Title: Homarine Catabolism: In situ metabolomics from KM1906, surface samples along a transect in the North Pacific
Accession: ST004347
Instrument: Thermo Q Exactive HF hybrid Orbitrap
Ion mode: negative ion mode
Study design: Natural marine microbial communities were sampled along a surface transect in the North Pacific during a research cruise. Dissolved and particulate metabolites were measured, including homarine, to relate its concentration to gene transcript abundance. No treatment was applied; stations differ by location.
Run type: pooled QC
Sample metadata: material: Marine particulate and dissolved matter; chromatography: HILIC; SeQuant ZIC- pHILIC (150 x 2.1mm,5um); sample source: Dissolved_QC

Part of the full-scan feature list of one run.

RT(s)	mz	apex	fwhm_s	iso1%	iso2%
773	420.856	7.0e4	21	-	-
776	246.930	5.4e4	24	-	-
777	94.931	6.8e4	20	-	-
777	227.298	6.7e4	7	-	-
777	62.021	5.2e4	8	-	-
778	68.013	2.9e5	4	-	-
778	211.913	2.7e5	9	-	-
778	92.024	2.6e5	4	-	-
778	136.051	2.3e5	9	-	-
778	103.003	2.3e5	14	-	-
778	212.235	1.7e5	11	-	-
778	111.055	1.7e5	5	-	-
778	61.970	7.9e4	15	-	-
778	62.970	6.4e4	7	-	-
778	96.008	6.2e4	18	-	-
778	178.963	6.0e4	28	-	-
779	140.965	6.8e4	46	-	-
779	74.992	5.8e4	7	-	-
779	95.028	5.7e4	14	-	-
779	228.915	5.1e4	14	-	-
779	95.029	4.6e4	7	-	-
779	215.082	4.6e4	13	-	-
781	414.877	6.0e4	44	-	-
781	78.958	3.8e4	7	-	-
782	294.904	1.5e5	76	-	-
782	360.889	4.0e4	5	-	-
784	334.897	8.9e4	24	-	-
784	244.906	7.1e4	40	-	-
784	146.097	5.4e4	20	-	-
784	182.009	4.9e4	14	-	-
785	320.896	1.0e5	52	-	-
785	95.975	8.4e4	75	-	-
785	152.035	7.1e4	104	-	-
785	498.833	5.1e4	9	-	-
785	297.918	4.9e4	18	-	-
786	210.060	2.0e5	26	-	-
787	157.012	7.9e4	30	-	-
787	94.029	5.8e4	10	-	-
787	249.970	4.9e4	9	-	-
789	115.003	9.8e4	15	-	-
789	283.630	6.1e4	49	-	-
789	206.163	5.1e4	14	-	-
790	228.981	9.5e4	22	-	-
790	113.060	5.2e4	13	-	-
790	268.925	6.7e4	18	-	-
790	100.039	5.5e4	37	-	-
790	119.024	4.6e4	14	-	-
790	157.087	4.4e4	8	-	-
791	145.051	3.2e5	6	-	-
791	148.051	2.2e5	7	-	-
791	120.056	1.7e5	23	-	-
791	171.067	1.4e5	5	-	-
791	212.018	1.1e5	41	-	-
791	420.856	7.3e4	30	-	-
791	144.056	5.4e4	10	-	-
791	61.027	5.4e4	7	-	-
791	246.930	4.9e4	16	-	-
792	92.024	2.7e5	9	-	-
792	68.013	2.4e5	5	-	-
792	141.001	2.3e5	113	-	-
792	136.051	2.3e5	11	-	-
792	82.040	2.1e5	4	-	-
792	82.029	2.0e5	9	-	-
792	95.024	1.9e5	4	-	-
792	122.035	1.9e5	5	-	-
792	66.009	1.8e5	7	-	-
792	81.045	1.8e5	4	-	-
792	123.056	1.7e5	15	-	-
792	163.062	1.7e5	9	-	-
792	96.984	1.2e5	25	-	-
792	97.040	1.2e5	9	-	-
792	189.078	1.1e5	9	-	-
792	108.019	8.5e4	19	-	-
792	99.019	8.4e4	14	-	-
792	173.047	7.3e4	11	-	-
792	152.046	6.7e4	14	-	-
792	173.083	5.9e4	11	-	-
792	293.892	5.8e4	8	-	-
793	134.072	6.7e4	11	-	-
793	61.036	6.3e4	23	-	-
793	94.992	3.8e4	8	-	-
795	181.014	1.4e5	23	-	-
795	74.993	7.3e4	19	-	-
795	254.907	6.7e4	26	-	-
796	122.967	3.1e5	96	-	-
796	157.051	1.3e5	13	-	-
796	212.131	1.1e5	7	-	-
796	112.998	8.2e4	18	-	-
796	172.062	7.1e4	9	-	-
796	222.927	5.5e4	17	-	-
796	190.930	5.2e4	11	-	-
797	166.022	5.9e4	14	-	-
797	206.950	5.1e4	10	-	-
798	175.062	1.1e5	24	-	-
798	147.067	8.3e4	19	-	-
798	114.019	6.1e4	24	-	-
798	172.007	4.7e4	19	-	-
799	65.013	3.0e5	4	-	-
799	150.067	1.5e5	7	-	-
799	111.055	9.7e4	8	-	-
